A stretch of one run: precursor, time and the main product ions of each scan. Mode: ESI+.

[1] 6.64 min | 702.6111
above 40% of base peak: 685.0240 686.0267
10-40%: 132.9916 176.9868 220.9825 308.9680 364.8763 502.9548 604.9922 687.0349

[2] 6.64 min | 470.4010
above 40% of base peak: 451.0432 461.5107 463.9840 468.0567
10-40%: 132.9924 361.9643 452.0455 462.0124 462.5097 464.4865

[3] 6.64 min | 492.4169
above 40% of base peak: 483.5072
10-40%: 132.9928 383.9628 392.4674 392.9690 484.0082 484.5093 485.9817 486.4826 489.0197

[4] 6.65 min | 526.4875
above 40% of base peak: 327.0852 509.2237
10-40%: 133.0388 177.0490 221.0582 271.1676 510.2291
below 10%: 283.0768 328.0896 511.2293

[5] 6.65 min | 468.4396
above 40% of base peak: 451.2032
10-40%: 133.0391 177.0495 257.1561 265.0708 283.0748 362.0931 452.2055
below 10%: 221.0606 301.1655

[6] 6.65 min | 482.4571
above 40% of base peak: 283.0748 465.2149
10-40%: 133.0398 177.0485 284.0767 466.2169
below 10%: 134.0404 265.0701 271.1676 315.1791

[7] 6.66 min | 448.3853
above 40% of base peak: 439.6685 440.1709 442.1437
10-40%: 133.0389 177.0493 221.0581 340.0888 349.0998 351.0744 446.1693

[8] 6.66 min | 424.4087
above 40% of base peak: 407.1922
10-40%: 133.0390 177.0486 239.0647 408.1956
below 10%: 169.1392 199.0538 240.0640 257.1583 409.1972

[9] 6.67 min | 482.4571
above 40% of base peak: 283.1755 465.3775
10-40%: 133.0862 177.1124 284.1771 466.3807
below 10%: 221.1379 271.2660 315.2867 467.3871

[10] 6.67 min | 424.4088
above 40% of base peak: 239.1494 407.3356
10-40%: 133.0859 177.1112 240.1522 257.2451 301.2760 408.3384
below 10%: 213.2194 221.1382

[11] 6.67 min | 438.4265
above 40% of base peak: 133.0863 239.1498 421.3522
10-40%: 177.1101 199.1239 221.1355 240.1512 265.1564 422.3559
below 10%: 423.3564

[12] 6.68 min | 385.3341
above 40% of base peak: 124.0820 133.0861 177.1088
10-40%: 102.0643 117.0389 125.1324 155.0951 210.1157 232.1951 247.7683

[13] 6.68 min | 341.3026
above 40% of base peak: 105.0332 163.0749
10-40%: 106.0355 164.0791
below 10%: 159.9735 168.1060 187.0396 257.1852 298.2369 339.1084

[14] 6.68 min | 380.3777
above 40% of base peak: 133.0860 363.3098
10-40%: 177.1108 195.1228 364.3113
below 10%: 105.0361 131.0704 196.1241 257.2443 378.3297

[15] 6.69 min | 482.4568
above 40% of base peak: 283.1748 465.3785
10-40%: 133.0867 177.1116 466.3808
below 10%: 183.2094 265.1617 271.2635 284.1775 467.3836

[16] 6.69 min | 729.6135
above 40% of base peak: 133.0857 177.1122 221.1356 265.1620 271.2635 309.1896 547.3306
10-40%: 315.2885 353.2185 441.2679

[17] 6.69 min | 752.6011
above 40% of base peak: 748.5717 749.5751
10-40%: 133.0870 271.1532 501.2222 731.5473 750.5657

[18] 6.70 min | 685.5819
above 40% of base peak: 133.0854 177.1113 221.1373 271.2613 315.2888 353.2161 503.3057
10-40%: 183.2119 309.1884 504.3079

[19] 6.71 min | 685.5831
above 40% of base peak: 133.0856 177.1124 221.1369 271.2614 309.1939 503.3079
10-40%: 183.2087 265.1658 315.2898 504.3135

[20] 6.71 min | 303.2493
above 40% of base peak: 145.0846
10-40%: 146.0898 201.1505
below 10%: 95.0801 120.9621 135.0279 163.1525 202.1504 219.1681 247.0520

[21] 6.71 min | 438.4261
above 40% of base peak: 239.1485 421.3528
10-40%: 133.0853 177.1115 240.1519 422.3552
below 10%: 221.1410 315.2888 377.3298 423.3560

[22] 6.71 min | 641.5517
above 40% of base peak: 133.0853 325.1977 337.1037
10-40%: 177.1117 221.1378 271.2639 315.2875 326.2022 338.1072 459.2808

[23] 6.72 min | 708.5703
above 40% of base peak: 365.1354 704.5413 705.5464
10-40%: 325.2006 366.1348 422.1717 423.1740 522.2064 687.5104 688.5253

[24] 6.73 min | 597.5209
above 40% of base peak: 133.0852 177.1122 415.2517
10-40%: 183.2107 221.1379 271.2623 309.1908 315.2892 371.2263 416.2577

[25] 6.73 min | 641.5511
above 40% of base peak: 325.1989 337.1043
10-40%: 133.0866 177.1109 183.2103 221.1387 315.2866 326.2008 338.1078 459.2807

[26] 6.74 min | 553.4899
above 40% of base peak: 133.0858 177.1110 371.2275
10-40%: 113.1339 183.2088 221.1378 271.2657 283.1727 327.1967 372.2305

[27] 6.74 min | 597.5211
above 40% of base peak: 133.0860 177.1122 415.2546
10-40%: 117.0914 183.2105 221.1402 271.2625 283.1739 315.2905 416.2581

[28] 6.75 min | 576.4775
above 40% of base peak: 262.1119 337.1033 365.1409
10-40%: 261.1086 295.6851 338.1053 408.1691 439.2379 573.4649 574.4711

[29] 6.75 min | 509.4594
above 40% of base peak: 133.0842 177.1109 327.2005
10-40%: 183.2130 221.1372 239.1517 283.1761 284.1715 315.2887 328.2068

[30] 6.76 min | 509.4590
above 40% of base peak: 133.0855 327.2008
10-40%: 117.0894 177.1117 221.1403 239.1465 271.2664 283.1700 315.2897 328.2039

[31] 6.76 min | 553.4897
above 40% of base peak: 133.0864 177.1107 371.2260
10-40%: 183.2115 265.1644 271.2632 309.1862 315.2876 327.1982 372.2282

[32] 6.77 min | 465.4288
above 40% of base peak: 133.0867 177.1122 283.1755
10-40%: 195.1220 271.2672 284.1766
below 10%: 151.0976 183.2079 232.1283 239.1499

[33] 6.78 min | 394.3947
above 40% of base peak: 195.1232 377.3260
10-40%: 133.0856 196.1267 378.3277
below 10%: 107.0717 151.0977 177.1099 183.2119

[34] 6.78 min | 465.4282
above 40% of base peak: 283.1747
10-40%: 133.0861 177.1130 183.2093 221.1379 239.1493 271.2619
below 10%: 178.1162 284.1786 463.3000

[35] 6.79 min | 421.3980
above 40% of base peak: 239.1486
10-40%: 133.0858 177.1105 240.1505
below 10%: 113.1315 151.0963 183.2101 195.1204 221.1427 271.2567

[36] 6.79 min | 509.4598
above 40% of base peak: 133.0848 177.1111 327.2036
10-40%: 127.1459 183.2092 221.1350 283.1765 315.2866 328.2032 465.3777

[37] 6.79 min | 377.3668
above 40% of base peak: 133.0858 195.1225
10-40%: 151.0966 177.1118
below 10%: 107.0723 134.0968 196.1270 223.1428 317.1901 375.6841

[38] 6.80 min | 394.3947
above 40% of base peak: 195.1231 377.3261
10-40%: 133.0862 177.1129 196.1263 378.3286
below 10%: 107.0723 151.0964 183.2107

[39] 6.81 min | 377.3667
above 40% of base peak: 195.1232
10-40%: 111.1190 127.1452 133.0848 151.0950 177.1099 196.1276
below 10%: 107.0688 125.1302 230.1546

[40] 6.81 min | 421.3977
above 40% of base peak: 133.0857 239.1491
10-40%: 151.0942 177.1124 240.1530
below 10%: 127.1461 134.0897 178.1148 195.1219 259.1601

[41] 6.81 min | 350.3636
above 40% of base peak: 151.0966
10-40%: 133.0856 333.2997
below 10%: 127.1471 134.0917 152.0970 217.1449 334.2991

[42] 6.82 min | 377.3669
above 40% of base peak: 133.0869 195.1230
10-40%: 141.1676 151.0966 177.1116
below 10%: 103.0696 107.0699 141.1141 183.2110 285.1539

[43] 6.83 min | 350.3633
above 40% of base peak: 151.0969
10-40%: 133.0829 152.1031 333.3025
below 10%: 183.2067 227.2354 249.1537 277.0886 287.0892 334.3025

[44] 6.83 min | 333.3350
above 40% of base peak: 149.0592
10-40%: 105.0336 133.0833 150.0613 151.0962
below 10%: 106.0358 127.1489 149.1053 232.1165 282.2120

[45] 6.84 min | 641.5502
above 40% of base peak: 133.0850 177.1140 221.1364 337.1010 459.2788
10-40%: 183.2100 265.1673 271.2622 315.2868 460.2810

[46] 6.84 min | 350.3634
above 40% of base peak: 151.0969
10-40%: 133.0846 333.2995
below 10%: 95.0840 105.0414 113.1324 152.0964 183.2109 253.0380 334.3030

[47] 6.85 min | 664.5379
above 40% of base peak: 325.1962 365.1333 660.5150 661.5165
10-40%: 109.0788 121.0628 191.1817 355.2780 489.8442 644.4940

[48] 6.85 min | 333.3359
above 40% of base peak: 105.0328 149.0585
10-40%: 150.0636 151.0941
below 10%: 119.0890 183.2129 222.1304 222.1600 234.0013 277.1811

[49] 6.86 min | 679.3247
above 40% of base peak: 337.1036 365.1351
10-40%: 366.1372 367.1391
below 10%: 338.1100 339.1192 677.4782

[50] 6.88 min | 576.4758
above 40% of base peak: 261.1127 337.1054 338.1061 365.1353
10-40%: 357.0355 366.1419 516.5609 555.4167 556.4438 573.4621

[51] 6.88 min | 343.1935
above 40% of base peak: 163.0746
10-40%: 105.0335 164.0811
below 10%: 106.0369 127.1084 195.1330 282.2885 297.1948 312.1437 341.2585

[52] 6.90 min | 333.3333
above 40% of base peak: 149.0593
10-40%: 105.0330 150.0615 151.0952
below 10%: 106.0355 106.0600 107.0698 133.0849 141.1611 191.0662

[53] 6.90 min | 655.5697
above 40% of base peak: 173.1544 231.1886 337.1053 338.1082 365.1407 641.4813 642.4873
10-40%: 177.1116 311.2591 459.2780

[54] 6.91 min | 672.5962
above 40% of base peak: 173.1528 365.1346 655.4982
10-40%: 115.1099 149.0588 163.0729 174.1560 231.1937 289.2326 343.1510

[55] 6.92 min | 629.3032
above 40% of base peak: 109.0996 163.0738 189.0216 223.1181 261.1108 275.0468 338.0986 361.2214 414.1843 611.4452

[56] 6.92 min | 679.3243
above 40% of base peak: 337.1039 365.1358 677.4825
10-40%: 338.1063 366.1376
below 10%: 339.1138 365.9630 367.1468

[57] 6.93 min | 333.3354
above 40% of base peak: 149.0599
10-40%: 105.0338 150.0621 151.0966
below 10%: 106.0376 133.0884 151.0661 225.1155 276.1726 313.2057

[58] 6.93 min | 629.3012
above 40% of base peak: 124.0806 175.1488 196.1203 237.1628 261.1085 271.0980 283.1914 338.1009 441.3370 615.4620

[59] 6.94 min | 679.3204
above 40% of base peak: 365.1355
10-40%: 337.1046 338.1132 366.1426 677.4800
below 10%: 367.1411

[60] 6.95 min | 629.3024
above 40% of base peak: 163.0715 219.0741 261.1107 285.2191 337.1063 365.1334 423.9360 452.7072 532.3738 563.6046

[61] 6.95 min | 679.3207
above 40% of base peak: 337.1054 365.1353
10-40%: 338.1049 366.1382 677.4825
below 10%: 339.1125 367.1396

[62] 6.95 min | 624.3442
above 40% of base peak: 163.0759
10-40%: 105.0326 164.0771 221.1160 283.1244 337.1030 369.1290 620.4238 621.4468 622.4534

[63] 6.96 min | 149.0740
above 40% of base peak: 105.0347
10-40%: 106.0353 123.9721 130.9636

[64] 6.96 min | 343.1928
above 40% of base peak: 105.0333 163.0755
10-40%: 164.0770
below 10%: 145.0977 151.0440 201.1640 327.1107 340.1948 340.7231 341.2573

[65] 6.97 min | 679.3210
above 40% of base peak: 337.1054 365.1362
10-40%: 366.1375
below 10%: 338.1103 367.1425 677.4826

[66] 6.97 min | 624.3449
above 40% of base peak: 163.0758
10-40%: 105.0339 221.1139 369.1339
below 10%: 106.0369 164.0772 182.1210 222.1235 427.1815 621.4435

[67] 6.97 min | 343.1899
above 40% of base peak: 105.0327 163.0755
10-40%: 164.0797
below 10%: 86.9545 123.9410 259.0826 261.1154 309.2106 311.1750 324.2725

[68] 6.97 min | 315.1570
above 40% of base peak: 149.0592
10-40%: 105.0325 106.0375 150.0624
below 10%: 100.9970 149.1198 273.2363 279.1494 290.8742 298.9969

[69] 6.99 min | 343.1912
above 40% of base peak: 105.0322 163.0753
10-40%: 164.0788
below 10%: 106.0334 116.9722 145.1001 228.1833 311.1400 320.1897 334.7164

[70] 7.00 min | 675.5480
above 40% of base peak: 337.1053 365.1362
10-40%: 366.1411
below 10%: 163.0720 211.1371 338.1064

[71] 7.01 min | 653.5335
above 40% of base peak: 337.1049
10-40%: 338.1083
below 10%: 133.0850 339.1109 644.9354 645.4572

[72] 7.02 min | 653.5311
above 40% of base peak: 337.1046
10-40%: 338.1082
below 10%: 339.1137 365.1373

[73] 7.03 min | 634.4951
above 40% of base peak: 631.4486 631.9531
10-40%: 321.1258 325.2072 337.1005 509.1943 625.4040 625.4334 631.2368 632.4539

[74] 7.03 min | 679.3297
above 40% of base peak: 337.1046 365.1358
10-40%: 338.1068 366.1395
below 10%: 368.1463

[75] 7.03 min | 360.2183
above 40% of base peak: 163.0751
10-40%: 105.0330 164.0775
below 10%: 106.0366 174.1422 235.0880 309.8749 339.1977 342.1775

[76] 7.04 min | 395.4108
above 40% of base peak: 195.1223 377.3266
10-40%: 133.0860 145.0995 147.1176 159.1192 213.1617 255.2080 275.2671 378.3323

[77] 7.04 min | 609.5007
above 40% of base peak: 133.0854 163.0745 601.4210
10-40%: 102.0714 105.0334 221.1175 365.1401 395.3674 419.2168 602.4260

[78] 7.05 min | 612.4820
above 40% of base peak: 609.4365 609.9411 610.4348
10-40%: 177.1119 267.1577 337.1121 395.3716 396.3674 600.9279 603.9055

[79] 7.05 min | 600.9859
above 40% of base peak: 365.1346
10-40%: 133.0857 261.1124 337.0994 366.1443 537.3439 599.4238
below 10%: 222.0829 476.1505 598.3837

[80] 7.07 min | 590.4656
above 40% of base peak: 587.4310 587.9286 588.4279
10-40%: 133.0855 251.1251 337.1042 494.3118 578.9119 579.4111 581.3835

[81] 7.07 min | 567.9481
above 40% of base peak: 565.4131 565.9134
10-40%: 133.0848 556.8975 557.3926 557.8990 566.4146
below 10%: 177.1127 295.6887 340.2168

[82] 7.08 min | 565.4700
above 40% of base peak: 133.0849 556.8988
10-40%: 124.0789 251.1261 337.1096 459.2945 557.3950 557.9078 559.3762 559.8806

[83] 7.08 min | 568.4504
above 40% of base peak: 565.4086 565.9126
10-40%: 133.0850 177.1114 265.1628 556.8932 557.3870 559.3740 559.8692 566.4120

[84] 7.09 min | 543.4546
above 40% of base peak: 177.1124 534.8837
10-40%: 134.0910 337.1037 525.3049 535.3829 535.8841 537.3628 537.8566 538.4274

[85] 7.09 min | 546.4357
above 40% of base peak: 535.3833 543.3972 543.8985
10-40%: 221.1314 337.1050 534.8850 535.8917 536.3916 537.3579 544.4009

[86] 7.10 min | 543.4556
above 40% of base peak: 534.8849 535.3859 537.3601
10-40%: 133.0868 210.1149 337.1063 372.2972 535.8856 536.3884 537.8646

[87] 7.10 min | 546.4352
above 40% of base peak: 534.8817 543.3954 543.9000 544.4023
10-40%: 337.1006 535.3848 535.8838 537.3543 537.8596 544.8951

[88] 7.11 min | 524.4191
above 40% of base peak: 512.8705 513.3739 521.3872 521.8894
10-40%: 133.0847 414.7568 515.3494 515.8467 516.3538 522.3915

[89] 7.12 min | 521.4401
above 40% of base peak: 512.8705
10-40%: 513.3718 513.8712 514.3713 515.3506 515.8510 516.3387
below 10%: 274.1805 377.2199 504.3506

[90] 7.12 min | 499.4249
above 40% of base peak: 490.8589 493.3346
10-40%: 491.3623 491.8632 493.8394
below 10%: 113.0577 133.0865 221.1329 232.1286 392.7477

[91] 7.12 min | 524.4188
above 40% of base peak: 512.8712 513.8713 521.3829 521.8881
10-40%: 177.1115 513.3737 515.3477 522.2126 522.3853 522.8927

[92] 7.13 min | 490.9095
above 40% of base peak: 133.0858 329.3048 375.2032 384.2324 393.2497 395.2195
10-40%: 177.1122 314.7486 316.0233 488.9031

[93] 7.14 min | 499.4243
above 40% of base peak: 490.8580 491.3618 493.3379
10-40%: 133.0859 177.1122 295.6927 392.7543 395.2216 491.8594 493.8368

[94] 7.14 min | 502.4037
above 40% of base peak: 490.8582 491.3612 491.8627 493.3338 499.3700 499.8749
10-40%: 329.2981 392.7517 493.8363 500.3735

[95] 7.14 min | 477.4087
above 40% of base peak: 468.8444 471.3223
10-40%: 133.0850 362.2215 460.3269 460.8286 469.3472 469.8408 470.3511 471.8246

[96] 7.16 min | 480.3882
above 40% of base peak: 468.8460 469.3477 471.3243 471.8224 477.3576
10-40%: 373.2176 373.7125 472.3293 477.8590 478.3626

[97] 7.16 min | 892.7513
above 40% of base peak: 133.0868 177.1079 353.1987 357.2268 384.8065 666.8607 849.5980 875.6322 876.6304 877.6516

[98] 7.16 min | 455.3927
above 40% of base peak: 446.8311 449.3068 449.8112
10-40%: 133.0875 285.2787 348.7228 351.7119 447.3298 447.8362 450.3095

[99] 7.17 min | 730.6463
above 40% of base peak: 173.1543 231.1951 289.2335 365.1336 713.5342
10-40%: 173.1232 291.2335 347.2753 377.2079 712.4457

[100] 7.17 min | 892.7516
above 40% of base peak: 133.0857 177.1136 265.1604 875.6288 876.6341
10-40%: 195.1496 197.2186 525.2686 632.9656 877.6469

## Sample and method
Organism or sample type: Homo sapiens
MS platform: maXis
Preparation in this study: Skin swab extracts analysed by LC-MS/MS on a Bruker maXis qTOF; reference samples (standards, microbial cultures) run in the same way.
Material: skin swab
Study: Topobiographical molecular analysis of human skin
